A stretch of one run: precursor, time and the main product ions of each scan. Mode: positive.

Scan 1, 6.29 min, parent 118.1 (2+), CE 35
# ProductMz,int
118.3,13
100.1,5
59.3,100
58.3,53

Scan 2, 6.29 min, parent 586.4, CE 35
# ProductMz,int
568.4,84
567.5,68
558.0,15
521.5,12
502.4,36
498.4,45
494.2,17
490.7,22
469.0,100
407.4,40
352.3,19
351.6,81
342.5,20
211.4,22

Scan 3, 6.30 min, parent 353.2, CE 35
# ProductMz,int
317.2,8
308.1,92
307.1,41
262.1,10
261.1,7
248.8,11
236.3,92
235.4,100
219.0,8
207.1,5
204.5,12
190.9,8
177.3,4
149.1,4

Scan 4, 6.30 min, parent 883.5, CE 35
# ProductMz,int
766.1,100
543.3,19

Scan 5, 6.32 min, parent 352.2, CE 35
# ProductMz,int
306.1,26
292.2,6
262.1,26
247.0,4
235.1,100

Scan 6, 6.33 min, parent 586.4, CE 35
# ProductMz,int
568.5,35
550.3,100
481.4,19
431.3,41
426.3,74
396.5,40
395.4,28
359.2,31
353.3,13
351.6,54
343.3,85
294.5,41
263.4,86
258.0,17

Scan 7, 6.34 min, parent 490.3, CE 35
# ProductMz,int
148.2,100

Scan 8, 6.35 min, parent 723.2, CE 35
# ProductMz,int
660.2,56
632.8,37
543.0,65
437.8,100
378.1,39
320.6,31

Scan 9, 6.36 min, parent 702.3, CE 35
# ProductMz,int
599.4,23
361.1,100

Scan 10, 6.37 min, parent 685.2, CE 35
# ProductMz,int
325.6,45
288.9,100

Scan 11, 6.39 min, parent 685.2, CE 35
# ProductMz,int
504.1,35
344.0,100
326.0,78
325.0,79
306.6,53

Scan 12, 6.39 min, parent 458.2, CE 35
# ProductMz,int
343.1,100

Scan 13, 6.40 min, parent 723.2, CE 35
# ProductMz,int
714.0,100
513.6,48
381.2,10
379.3,64

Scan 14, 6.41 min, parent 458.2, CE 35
# ProductMz,int
440.3,100
439.6,29
343.4,27
295.6,23
277.4,28
276.6,34

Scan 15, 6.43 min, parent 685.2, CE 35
# ProductMz,int
505.6,100
496.1,95
324.8,30

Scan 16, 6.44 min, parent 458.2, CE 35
# ProductMz,int
324.8,26
295.6,100
294.7,15
277.6,19
134.1,27

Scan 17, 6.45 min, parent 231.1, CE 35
# ProductMz,int
116.2,100

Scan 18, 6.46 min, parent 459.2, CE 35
# ProductMz,int
441.4,100
187.8,25

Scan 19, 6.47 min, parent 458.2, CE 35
# ProductMz,int
325.0,72
295.4,100
289.4,13
278.0,17
134.2,72

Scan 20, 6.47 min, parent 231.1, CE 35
# ProductMz,int
116.2,100

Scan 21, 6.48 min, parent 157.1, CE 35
# ProductMz,int
139.2,100
129.3,25
127.3,7
121.3,8
116.3,4
115.2,6
113.3,5
111.3,17
101.3,4
97.3,20
93.2,3
83.3,7
72.2,4
69.5,4

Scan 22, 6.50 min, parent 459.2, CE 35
# ProductMz,int
441.0,100
296.3,38

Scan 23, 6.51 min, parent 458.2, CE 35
# ProductMz,int
341.6,77
306.3,23
295.8,27
278.2,100
277.6,38

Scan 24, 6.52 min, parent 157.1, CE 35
# ProductMz,int
139.3,100
138.6,23
129.2,45
127.3,6
125.3,5
121.1,14
115.2,9
114.2,5
113.2,12
112.4,4
111.2,24
109.1,5
99.3,5
97.4,7

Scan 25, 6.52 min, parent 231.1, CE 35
# ProductMz,int
116.2,100

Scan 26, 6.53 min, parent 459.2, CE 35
# ProductMz,int
271.5,100
205.2,19

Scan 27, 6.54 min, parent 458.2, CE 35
# ProductMz,int
441.2,23
402.1,51
343.1,29
342.2,15
296.1,13
295.4,100
277.8,32

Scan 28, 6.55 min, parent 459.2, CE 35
# ProductMz,int
331.1,48
277.4,100
203.2,47

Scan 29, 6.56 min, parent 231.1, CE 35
# ProductMz,int
116.2,100

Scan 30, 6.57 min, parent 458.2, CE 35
# ProductMz,int
411.3,36
295.4,71
181.1,100

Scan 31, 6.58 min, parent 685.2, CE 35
# ProductMz,int
669.0,91
361.2,45
325.8,100

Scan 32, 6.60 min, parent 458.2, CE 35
# ProductMz,int
443.1,47
441.3,44
410.3,67
342.4,100
315.3,50
296.5,18

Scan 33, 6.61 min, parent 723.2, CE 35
# ProductMz,int
441.3,8
397.0,21
381.2,100

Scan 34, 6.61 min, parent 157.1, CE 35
# ProductMz,int
140.4,5
139.1,100
136.2,7
129.2,49
127.2,4
126.2,6
121.4,8
113.3,18
111.2,22
101.2,10
97.4,16
81.1,4
69.5,3
55.3,7

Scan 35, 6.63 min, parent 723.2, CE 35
# ProductMz,int
440.9,54
380.9,100
320.8,23

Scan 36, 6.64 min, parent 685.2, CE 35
# ProductMz,int
667.3,16
652.8,17
430.0,34
325.1,100

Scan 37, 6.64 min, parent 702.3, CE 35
# ProductMz,int
642.4,65
503.5,100

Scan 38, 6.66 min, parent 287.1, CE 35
# ProductMz,int
269.2,6
241.1,6
197.2,15
186.1,100
169.2,5
168.2,14

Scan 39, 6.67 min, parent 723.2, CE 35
# ProductMz,int
713.2,10
704.8,47
679.9,35
667.0,81
591.6,100
561.2,89
500.4,36
483.0,13
470.8,25
440.9,94
398.8,42
381.1,20

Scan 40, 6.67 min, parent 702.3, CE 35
# ProductMz,int
291.4,100

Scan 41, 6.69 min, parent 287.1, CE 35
# ProductMz,int
269.2,6
241.2,5
197.2,14
186.1,100
169.2,5
168.2,13

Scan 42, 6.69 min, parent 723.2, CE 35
# ProductMz,int
705.2,16
679.5,22
527.1,18
440.7,100
404.8,9
261.2,50

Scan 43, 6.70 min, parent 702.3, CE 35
# ProductMz,int
685.3,65
683.4,40
673.8,28
656.5,16
626.3,31
539.9,100
433.3,33

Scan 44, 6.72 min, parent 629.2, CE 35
# ProductMz,int
612.1,8
610.8,34
565.6,10
463.0,16
453.1,30
366.1,12
287.3,100

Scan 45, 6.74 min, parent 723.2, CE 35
# ProductMz,int
713.2,18
674.8,10
665.5,45
560.5,13
542.8,60
520.3,5
500.8,12
461.9,17
441.0,100
410.3,7
245.5,21

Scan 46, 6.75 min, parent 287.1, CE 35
# ProductMz,int
269.2,6
241.2,6
197.1,17
186.2,100
169.2,6
168.1,13

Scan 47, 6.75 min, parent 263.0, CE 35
# ProductMz,int
248.3,3
245.2,90
228.0,29
227.1,22
217.1,100
199.1,5
172.2,3
148.2,13
147.1,3
146.3,3
145.3,24
130.3,13
118.3,10
102.2,4

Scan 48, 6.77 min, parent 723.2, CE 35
# ProductMz,int
680.3,3
673.2,5
666.4,14
665.6,16
561.1,28
543.3,14
511.0,25
441.0,100
440.4,11
381.2,14
380.4,11
260.5,4

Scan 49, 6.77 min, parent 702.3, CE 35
# ProductMz,int
584.2,100
445.2,84

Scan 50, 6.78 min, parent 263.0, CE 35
# ProductMz,int
245.0,100
228.1,35
227.1,18
217.2,53
216.5,5
209.8,5
199.1,5
148.2,12
145.3,5
130.2,9
118.3,4
102.3,4
88.3,7

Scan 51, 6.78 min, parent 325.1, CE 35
# ProductMz,int
289.0,3
269.3,20
268.2,100

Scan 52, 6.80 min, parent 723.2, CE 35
# ProductMz,int
663.4,8
542.9,21
525.0,17
441.5,9
440.9,100
380.7,12
366.5,9

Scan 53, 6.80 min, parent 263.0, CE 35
# ProductMz,int
245.0,100
228.1,22
227.1,33
217.1,59
209.8,4
199.0,3
185.2,4
172.1,5
148.2,8
145.3,4
130.2,9
88.3,6

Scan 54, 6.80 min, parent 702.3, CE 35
# ProductMz,int
634.7,8
587.5,26
513.6,40
473.2,100
365.3,13
218.2,13

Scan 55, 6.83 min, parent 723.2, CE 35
# ProductMz,int
713.4,100
704.7,89
663.1,35
632.7,42
619.0,65
615.2,37
561.9,32
536.4,22
523.1,28
512.9,36
470.8,53
363.1,47
344.5,31
262.4,25

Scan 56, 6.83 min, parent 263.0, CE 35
# ProductMz,int
245.1,100
228.2,20
227.2,22
217.2,59
148.3,9
134.1,4
130.2,11

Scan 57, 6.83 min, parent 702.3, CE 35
# ProductMz,int
580.1,100
579.3,5
561.9,3
544.6,4
532.1,9
371.4,8
355.2,9
250.3,23

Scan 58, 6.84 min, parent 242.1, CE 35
# ProductMz,int
233.9,3
233.1,6
225.0,46
224.0,100
215.7,4
214.2,9
212.2,3
207.0,11
206.1,4
198.2,4
196.1,7
189.1,14
188.1,4
182.1,4

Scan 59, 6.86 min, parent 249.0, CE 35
# ProductMz,int
231.2,40
230.2,12
214.3,5
213.1,11
203.2,9
185.1,5
175.3,9
173.2,100
172.5,21
148.2,16
117.3,11
115.1,35
101.1,12
86.2,6

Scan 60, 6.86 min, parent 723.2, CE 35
# ProductMz,int
704.8,100
603.4,37
590.8,17
560.5,15
556.4,18
555.0,29
554.2,24
548.9,17
545.2,26
543.2,11
513.0,32
509.1,11
508.3,38
480.3,24

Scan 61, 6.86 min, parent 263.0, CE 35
# ProductMz,int
246.0,22
245.0,100
228.1,17
227.1,12
226.2,9
217.1,19
216.1,3
210.1,3
177.1,12
148.1,4
147.2,3
134.2,5

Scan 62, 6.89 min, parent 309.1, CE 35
# ProductMz,int
292.2,3
291.1,10
234.1,25
233.1,7
180.2,100
179.1,81
163.1,26
162.1,28
144.1,3

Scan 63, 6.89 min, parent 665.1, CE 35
# ProductMz,int
543.0,91
542.0,35
525.0,100
524.0,41
429.1,4
233.2,5
232.1,5

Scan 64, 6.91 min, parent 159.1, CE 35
# ProductMz,int
141.2,100
131.5,30
127.3,26
116.4,27
113.5,41
83.6,52
76.3,12

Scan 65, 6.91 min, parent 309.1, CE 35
# ProductMz,int
292.2,3
291.0,11
234.1,25
233.1,9
180.1,93
179.1,100
163.2,25
162.1,25
144.2,3

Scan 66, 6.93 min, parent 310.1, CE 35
# ProductMz,int
292.1,7
235.1,21
234.2,3
181.1,100
180.2,15
179.1,21
164.2,30
163.3,5
162.1,6
146.0,4

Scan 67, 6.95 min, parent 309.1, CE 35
# ProductMz,int
292.1,3
291.0,11
234.1,22
233.1,9
180.1,100
179.1,92
163.1,26
162.1,27
145.2,3
144.2,3

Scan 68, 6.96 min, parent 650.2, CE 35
# ProductMz,int
633.3,83
632.1,44
614.1,63
566.3,34
552.1,38
535.3,82
531.3,100
514.9,68
504.8,36
422.4,57
410.9,32
351.1,93
259.9,53
245.2,38

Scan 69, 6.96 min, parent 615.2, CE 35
# ProductMz,int
597.1,25
540.2,3
486.1,100
485.1,10
484.0,7
468.2,5
411.1,4
357.1,91
356.0,12
355.1,15
308.0,46

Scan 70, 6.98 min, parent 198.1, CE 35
# ProductMz,int
181.1,100
152.2,41

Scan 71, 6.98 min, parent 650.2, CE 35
# ProductMz,int
633.5,41
632.5,73
610.5,52
601.4,100
522.0,36
518.2,29
513.2,29
488.6,43
460.0,46
423.8,38
422.4,65
363.1,40
334.1,81
285.6,30

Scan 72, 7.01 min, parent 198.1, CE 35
# ProductMz,int
181.1,100
152.2,43

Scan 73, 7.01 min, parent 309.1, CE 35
# ProductMz,int
292.1,4
291.1,12
234.2,28
233.1,9
180.2,100
179.1,89
163.1,27
162.1,28
144.2,5

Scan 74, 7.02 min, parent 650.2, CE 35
# ProductMz,int
632.4,40
614.4,20
613.0,46
597.2,27
588.7,50
577.1,43
566.5,31
537.6,22
531.1,56
525.4,20
521.1,100
518.0,19
422.4,75
421.7,24

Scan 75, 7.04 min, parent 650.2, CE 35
# ProductMz,int
632.1,100
613.0,56
522.2,62
521.2,63
519.5,38
474.1,33
446.6,17
422.3,35
372.9,35
371.3,20
357.3,61
355.1,15
335.0,24
289.9,21

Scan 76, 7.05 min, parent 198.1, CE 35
# ProductMz,int
181.1,100
152.2,41

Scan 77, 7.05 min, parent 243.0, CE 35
# ProductMz,int
225.0,98
215.2,8
207.8,3
198.1,3
197.1,100
186.2,15
178.2,5
177.2,7
168.1,6

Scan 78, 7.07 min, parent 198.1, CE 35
# ProductMz,int
181.2,100
152.2,41

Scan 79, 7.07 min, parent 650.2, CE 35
# ProductMz,int
633.1,34
632.0,100
614.3,63
521.1,62
485.1,38
479.1,55
456.9,38
356.3,34
324.4,35
319.2,36
290.2,80
244.4,29
200.2,31
198.0,40

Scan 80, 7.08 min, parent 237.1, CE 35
# ProductMz,int
204.8,8
166.2,14
87.3,55
86.2,100

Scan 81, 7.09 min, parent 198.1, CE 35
# ProductMz,int
181.1,100
152.2,41

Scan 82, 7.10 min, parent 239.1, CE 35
# ProductMz,int
229.9,27
222.1,34
221.2,100
206.9,25
203.2,23
193.1,76
182.0,19
181.0,18
167.3,31
163.5,23
136.5,17
133.3,33
109.2,17
86.3,22

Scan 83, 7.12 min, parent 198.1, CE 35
# ProductMz,int
181.1,100
152.2,42

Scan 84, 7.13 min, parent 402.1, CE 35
# ProductMz,int
198.1,100
181.2,11
152.2,7
135.2,3

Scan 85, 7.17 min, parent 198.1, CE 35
# ProductMz,int
181.0,100
152.2,44

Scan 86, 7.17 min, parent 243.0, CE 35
# ProductMz,int
225.0,84
215.0,6
214.1,4
197.2,100
186.1,8
185.4,4
183.4,5
177.1,13
168.3,7
109.1,4

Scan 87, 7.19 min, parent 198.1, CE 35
# ProductMz,int
181.1,100
152.2,40

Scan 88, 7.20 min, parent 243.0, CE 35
# ProductMz,int
225.1,80
215.2,8
197.1,100
186.1,11
185.2,4
168.0,3
153.2,3
109.2,4

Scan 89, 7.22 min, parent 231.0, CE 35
# ProductMz,int
221.8,4
214.2,13
213.1,100
212.1,24
202.2,13
199.2,5
196.3,14
195.3,18
185.5,12
171.5,4
151.3,10
148.0,4
141.5,23
85.2,13

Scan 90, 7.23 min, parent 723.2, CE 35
# ProductMz,int
678.7,33
631.1,19
624.8,22
549.3,63
531.2,25
432.3,100

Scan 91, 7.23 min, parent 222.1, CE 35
# ProductMz,int
204.9,20
204.0,21
187.1,100
186.5,55
169.0,17
154.4,8
152.2,42
137.1,5
113.2,14

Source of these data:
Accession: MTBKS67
